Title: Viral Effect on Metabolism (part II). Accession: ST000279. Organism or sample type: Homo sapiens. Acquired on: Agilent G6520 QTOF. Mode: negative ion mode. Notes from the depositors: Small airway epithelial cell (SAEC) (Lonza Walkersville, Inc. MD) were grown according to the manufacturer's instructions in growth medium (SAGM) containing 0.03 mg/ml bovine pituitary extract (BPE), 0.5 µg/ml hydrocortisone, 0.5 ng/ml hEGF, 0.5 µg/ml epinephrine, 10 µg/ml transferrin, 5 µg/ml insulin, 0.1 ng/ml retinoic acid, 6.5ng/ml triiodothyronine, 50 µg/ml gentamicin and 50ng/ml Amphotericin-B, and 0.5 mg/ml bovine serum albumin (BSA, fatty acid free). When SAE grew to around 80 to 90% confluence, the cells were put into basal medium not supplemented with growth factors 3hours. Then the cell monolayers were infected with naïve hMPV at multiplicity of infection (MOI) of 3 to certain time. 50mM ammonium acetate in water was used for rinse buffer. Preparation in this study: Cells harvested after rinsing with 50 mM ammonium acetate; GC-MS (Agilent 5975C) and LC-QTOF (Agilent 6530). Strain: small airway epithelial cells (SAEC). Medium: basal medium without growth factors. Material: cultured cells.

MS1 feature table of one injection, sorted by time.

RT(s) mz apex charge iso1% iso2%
1585 137.936 2.0e3 - - -
1586 263.037 1.2e3 - - -
1588 253.071 2.5e3 - - -
1588 132.998 1.4e3 - - -
1588 196.909 1.4e3 - - -
1588 195.035 1.3e3 - - -
1589 260.918 1.5e3 - - -
1590 783.439 1.2e3 - - -
1591 781.471 1.3e3 - - -
1591 592.331 1.3e3 - - -
1593 286.048 1.4e3 - - -
1593 312.900 1.1e3 - - -
1595 929.545 1.1e3 1 58 92
1596 307.012 1.6e3 - - -
1597 419.276 1.4e3 - - -
1597 625.385 1.2e3 - - -
1598 253.071 3.1e3 - - -
1598 617.357 1.1e3 - - -
1599 192.905 1.9e3 - - -
1599 327.017 1.5e3 - - -
1599 176.935 1.4e3 - - -
1599 195.034 1.2e3 - - -
1602 451.311 1.4e3 - - -
1602 756.458 1.3e3 - - -
1603 339.032 1.8e3 - - -
1603 601.344 1.5e3 - - -
1603 232.179 1.4e3 - - -
1604 276.223 4.0e3 - - -
1604 500.266 1.1e3 - - -
1605 116.999 1.8e3 - - -
1605 406.248 1.6e3 - - -
1605 775.433 1.4e3 1 58 -
1605 313.237 1.1e3 - - -
1605 617.358 1.1e3 - - -
1605 571.243 1.1e3 - - -
1606 318.262 3.4e3 1 22 -
1606 608.382 2.2e3 - - -
1606 404.233 1.6e3 - - -
1606 180.995 1.6e3 - - -
1606 635.359 1.5e3 1 60 -
1606 533.259 1.1e3 - - -
1607 450.314 3.5e3 - - -
1607 460.308 2.0e3 - - -
1607 419.264 1.9e3 - - -
1607 176.931 1.6e3 - - -
1607 563.357 1.3e3 - - -
1607 375.182 1.1e3 - - -
1608 448.271 2.5e3 - - -
1608 301.235 1.8e3 - - -
1608 254.022 1.7e3 - - -
1608 287.222 1.6e3 - - -
1608 438.963 1.2e3 - - -
1608 627.365 1.1e3 - - -
1608 537.335 1.1e3 - - -
1608 337.236 1.1e3 - - -
1608 699.427 1.1e3 - - -
1609 230.989 3.8e3 - - -
1609 583.347 2.9e3 - - -
1609 391.250 2.9e3 - - -
1609 304.171 2.4e3 - - -
1609 417.270 2.3e3 - - -
1609 284.269 2.1e3 - - -
1609 499.278 2.1e3 - - -
1609 232.177 1.8e3 - - -
1609 773.468 1.4e3 - - -
1609 389.267 1.4e3 - - -
1609 603.347 1.2e3 - - -
1609 303.216 1.1e3 - - -
1610 312.987 3.0e3 - - -
1610 364.238 2.8e3 - - -
1610 475.301 2.5e3 - - -
1610 347.212 2.4e3 - - -
1610 489.286 2.4e3 - - -
1610 192.070 2.1e3 - - -
1610 1088.519 1.9e3 - - -
1610 415.280 1.8e3 - - -
1610 663.343 1.6e3 - - -
1610 584.335 1.5e3 - - -
1610 502.349 1.1e3 - - -
1611 344.992 3.1e3 - - -
1611 477.328 2.2e3 - - -
1611 409.279 2.0e3 - - -
1611 1088.613 1.6e3 - - -
1611 515.283 1.4e3 - - -
1611 430.250 1.3e3 - - -
1612 1120.025 4.0e3 - - -
1612 583.342 3.0e3 - - -
1612 448.273 2.4e3 - - -
1612 592.332 2.3e3 - - -
1612 423.276 2.2e3 1 34 -
1612 1088.719 1.8e3 - - -
1612 1008.222 1.6e3 - - -
1612 1088.816 1.5e3 - - -
1612 757.427 1.5e3 - - -
1612 621.355 1.3e3 - - -
1612 495.288 1.3e3 - - -
1612 291.212 1.3e3 - - -
1612 601.353 1.2e3 - - -
1612 297.239 1.1e3 - - -
1612 649.342 1.1e3 - - -
1613 473.281 3.8e3 1 43 -
1613 1120.353 3.5e3 - - -
1613 1120.465 2.5e3 - - -
1613 1088.416 2.2e3 - - -
1613 624.406 2.2e3 - - -
1613 462.292 1.8e3 - - -
1613 1008.125 1.8e3 - - -
1613 566.315 1.7e3 - - -
1613 495.281 1.4e3 - - -
1614 599.378 3.8e3 1 34 -
1614 487.283 2.5e3 1 50 -
1614 565.323 2.5e3 - - -
1614 1008.020 2.3e3 - - -
1614 445.286 2.2e3 - - -
1614 1007.922 2.0e3 - - -
1614 236.177 1.6e3 - - -
1614 261.128 1.6e3 - - -
1614 1120.697 1.6e3 - - -
1614 334.145 1.4e3 - - -
1614 1120.569 1.4e3 - - -
1614 511.292 1.4e3 1 52 -
1614 444.250 1.1e3 - - -
1615 174.060 3.7e3 - - -
1615 444.971 3.6e3 - - -
1615 494.967 2.7e3 - - -
1615 419.274 2.2e3 - - -
1615 291.102 2.0e3 - - -
1615 497.284 1.8e3 - - -
1615 635.367 1.7e3 - - -
1615 625.394 1.6e3 - - -
1615 199.171 1.5e3 - - -
1615 593.337 1.3e3 - - -
1615 383.124 1.3e3 - - -
1615 548.294 1.2e3 - - -
1615 492.327 1.2e3 - - -
1615 359.202 1.1e3 - - -
1615 279.233 1.1e3 - - -
1616 365.230 3.0e3 - - -
1616 404.232 1.8e3 - - -
1616 436.281 1.8e3 - - -
1616 460.300 1.8e3 - - -
1616 538.325 1.3e3 - - -
1616 513.281 1.3e3 - - -
1616 235.112 1.2e3 - - -
1616 491.294 1.2e3 - - -
1616 443.283 1.1e3 - - -
1616 287.045 1.1e3 - - -
1617 430.972 2.8e3 - - -
1617 544.964 2.7e3 - - -
1617 480.970 2.3e3 - - -
1617 755.457 2.1e3 - - -
1617 225.076 1.4e3 - - -
1617 178.984 1.4e3 - - -
1617 420.261 1.3e3 - - -
1617 538.330 1.3e3 - - -
1617 637.352 1.1e3 - - -
1618 594.962 3.0e3 - - -
1618 644.958 2.7e3 - - -
1618 205.054 2.3e3 - - -
1618 610.350 1.7e3 - - -
1618 262.077 1.6e3 - - -
1618 236.177 1.6e3 - - -
1618 392.243 1.5e3 - - -
1618 490.304 1.5e3 - - -
1618 278.154 1.5e3 - - -
1618 517.285 1.4e3 - - -
1618 580.964 1.3e3 - - -
1618 289.120 1.1e3 - - -
1619 530.967 1.9e3 - - -
1619 369.101 1.2e3 - - -
1619 471.275 1.1e3 - - -
1620 489.294 2.1e3 - - -
1620 418.252 1.9e3 - - -
1620 253.217 1.6e3 - - -
1620 564.345 1.3e3 - - -
1620 225.071 1.3e3 - - -
1621 463.293 3.6e3 - - -
1621 445.290 1.8e3 - - -
1621 465.288 1.1e3 - - -
1621 429.266 1.1e3 - - -
1622 432.265 2.8e3 - - -
1622 383.120 1.5e3 - - -
1622 500.656 1.3e3 - - -
1622 437.267 1.3e3 - - -
1622 431.273 1.2e3 - - -
1622 325.185 1.1e3 - - -
1623 297.153 2.2e3 - - -
1623 311.170 1.5e3 - - -
1623 490.300 1.5e3 - - -
1624 220.065 2.3e3 - - -
1624 321.206 2.0e3 - - -
1624 415.275 1.4e3 - - -
1624 263.103 1.2e3 - - -
1625 344.997 2.0e3 - - -
1625 263.042 1.6e3 - - -
1625 446.268 1.5e3 - - -
1625 464.295 1.5e3 - - -
1625 470.256 1.5e3 - - -
1625 350.111 1.3e3 - - -
1625 306.074 1.1e3 - - -
1625 637.363 1.1e3 - - -
1625 601.342 1.1e3 - - -
1626 202.054 3.1e3 - - -
1626 414.253 2.5e3 - - -
1626 448.269 2.5e3 - - -
1626 475.301 2.0e3 - - -
1626 635.362 1.8e3 - - -
1626 254.023 1.8e3 - - -
1626 457.289 1.4e3 - - -
1627 196.995 3.2e3 - - -
1627 318.148 1.5e3 - - -
1627 757.431 1.2e3 - - -
1627 191.020 1.1e3 - - -
1628 286.102 1.3e3 - - -
1630 261.126 1.5e3 - - -
1630 254.141 1.1e3 - - -
1631 116.072 1.2e3 - - -
1632 502.345 1.1e3 - - -
1633 334.144 1.3e3 - - -
1633 420.253 1.1e3 - - -
1634 365.109 2.0e3 - - -
1634 262.075 1.9e3 - - -
1634 255.021 1.4e3 - - -
1634 474.283 1.3e3 - - -
1634 261.056 1.1e3 - - -
1635 195.036 1.5e3 - - -
1635 263.107 1.2e3 - - -
1636 130.994 1.5e3 - - -
1636 311.169 1.5e3 - - -
1636 624.402 1.3e3 - - -
1636 445.280 1.2e3 - - -
1636 462.285 1.2e3 - - -
1637 351.094 2.7e3 - - -
1637 608.383 1.7e3 - - -
1637 237.094 1.3e3 - - -
1637 334.147 1.3e3 - - -
1637 388.133 1.2e3 - - -
1638 361.191 1.2e3 - - -
1638 194.980 1.2e3 - - -
1638 663.349 1.2e3 - - -
1638 248.056 1.1e3 - - -
1639 345.001 2.1e3 - - -
1639 470.252 1.2e3 - - -
1640 271.081 2.1e3 - - -
1640 460.304 1.3e3 - - -
1640 268.157 1.2e3 - - -
1641 194.936 2.7e3 - - -
1641 341.034 1.1e3 - - -
1643 210.919 1.7e3 - - -
1643 261.129 1.4e3 - - -
1643 415.267 1.1e3 - - -
1644 225.072 1.6e3 - - -
1644 383.119 1.3e3 - - -
1645 134.974 1.1e3 - - -
1645 566.311 1.1e3 - - -
1646 286.098 1.4e3 - - -
1648 194.938 2.3e3 - - -
1648 345.088 1.9e3 - - -
1648 233.925 1.7e3 - - -
1648 255.024 1.6e3 - - -
1648 195.035 1.5e3 - - -
1648 625.390 1.2e3 - - -
1650 365.229 2.0e3 - - -
1650 487.286 1.4e3 - - -
1650 474.279 1.2e3 - - -
1651 234.923 1.8e3 - - -
1651 261.126 1.4e3 - - -
1652 248.051 1.5e3 - - -
1653 307.011 1.9e3 - - -
1653 194.980 1.2e3 - - -
1654 327.016 2.4e3 - - -
1655 514.673 1.4e3 2 56 -
1656 271.080 2.1e3 - - -
1656 624.396 1.3e3 - - -
1656 460.297 1.1e3 - - -
1658 341.030 1.5e3 - - -
1659 210.922 1.6e3 - - -
1659 293.178 1.1e3 - - -
1661 195.035 1.6e3 - - -
1661 248.050 1.5e3 - - -
1663 326.021 1.2e3 - - -
1663 263.103 1.1e3 - - -
1663 287.049 1.1e3 - - -
1665 132.997 2.3e3 - - -
1665 237.091 1.4e3 - - -
1665 474.283 1.2e3 - - -
1665 276.049 1.1e3 - - -
1667 402.993 1.1e3 - - -
1668 463.290 1.6e3 - - -
1668 215.037 1.3e3 - - -
1668 388.132 1.2e3 - - -
1668 293.174 1.1e3 - - -
1669 294.982 1.1e3 - - -
1671 460.298 1.1e3 - - -
1674 254.026 1.3e3 - - -
1674 255.027 1.3e3 - - -
1674 352.036 1.1e3 - - -
1675 417.272 1.2e3 - - -
1676 345.088 2.2e3 1 21 -
1676 210.921 2.0e3 - - -
1676 225.080 1.6e3 - - -
1677 236.176 1.1e3 - - -
1680 345.001 1.9e3 - - -
1680 130.994 1.9e3 - - -
1680 262.077 1.7e3 - - -
1681 234.924 1.5e3 - - -
1681 248.050 1.3e3 - - -
1682 271.084 2.1e3 - - -
1682 448.265 1.9e3 - - -
1683 450.302 1.1e3 - - -
1686 191.020 2.4e3 - - -
1687 248.048 1.6e3 - - -
1688 210.925 1.6e3 - - -
1689 253.217 2.7e3 - - -
1689 281.247 2.6e3 - - -
1689 997.013 1.8e3 - - -
1689 261.057 1.8e3 - - -
1689 311.169 1.5e3 - - -
1689 325.185 1.5e3 - - -
1689 183.008 1.4e3 - - -
1689 195.040 1.4e3 - - -
1689 882.997 1.1e3 - - -
1690 269.247 1.1e3 - - -
1691 263.043 2.2e3 - - -
1691 337.234 1.6e3 - - -
1691 286.045 1.4e3 - - -
1691 391.240 1.2e3 - - -
1691 402.995 1.2e3 - - -
1692 365.238 1.3e3 - - -
1692 326.022 1.1e3 - - -
1693 489.288 1.1e3 - - -
1694 134.972 1.2e3 - - -
1696 210.922 1.6e3 - - -
1697 286.912 2.5e3 - - -
1697 307.012 2.0e3 - - -
1697 117.001 1.1e3 - - -
1700 268.155 1.1e3 - - -
1702 291.104 1.5e3 - - -
1703 156.949 1.9e3 - - -
1703 418.247 1.4e3 - - -
1705 194.937 2.4e3 - - -
1705 365.244 1.3e3 - - -
1707 473.284 1.4e3 - - -
1707 423.097 1.2e3 - - -
1708 208.935 2.6e3 - - -
1708 369.101 1.2e3 - - -
1709 476.321 1.1e3 - - -
1710 288.913 1.1e3 - - -
1711 210.924 1.7e3 - - -
1712 609.356 1.5e3 - - -
1714 344.993 1.9e3 - - -
1714 337.235 1.5e3 - - -
1716 356.994 1.4e3 - - -
1716 293.177 1.2e3 - - -
1717 192.070 1.5e3 - - -
1717 233.924 1.3e3 - - -
1717 476.328 1.1e3 - - -
1718 117.000 1.4e3 - - -
1719 418.251 1.2e3 - - -
1722 180.993 2.3e3 - - -
1723 255.025 1.8e3 - - -
1724 210.927 1.7e3 - - -
1726 194.984 1.2e3 - - -
1726 269.247 1.1e3 - - -
1728 215.036 1.6e3 - - -
1728 423.095 1.2e3 - - -
1728 171.102 1.1e3 - - -
1730 263.102 1.3e3 - - -
1730 234.923 1.3e3 - - -
1731 318.148 1.5e3 - - -
1732 277.054 1.2e3 - - -
1734 463.292 1.2e3 - - -
1736 261.126 1.3e3 - - -
1738 307.011 2.3e3 - - -
1739 291.102 1.5e3 - - -
1739 316.063 1.2e3 - - -
1740 211.064 1.9e3 - - -
1741 344.997 1.8e3 - - -
1741 237.091 1.7e3 - - -
1742 156.951 1.6e3 - - -
1743 339.033 3.4e3 - - -
1746 288.910 1.2e3 - - -
1747 462.281 1.1e3 - - -
1747 463.287 1.1e3 - - -
1747 391.243 1.1e3 - - -
1748 210.927 1.7e3 - - -
1749 234.049 1.2e3 - - -
1750 297.154 1.1e3 - - -
1751 461.290 1.6e3 - - -
1751 195.036 1.4e3 - - -
1751 276.047 1.1e3 - - -
1751 391.236 1.1e3 - - -
1752 327.015 2.6e3 - - -
1753 258.920 1.7e3 - - -
1753 480.968 1.3e3 - - -
1755 248.049 1.8e3 - - -
1757 310.903 1.1e3 - - -
1758 230.989 3.6e3 - - -
1758 263.103 1.3e3 - - -
1758 304.172 1.2e3 - - -
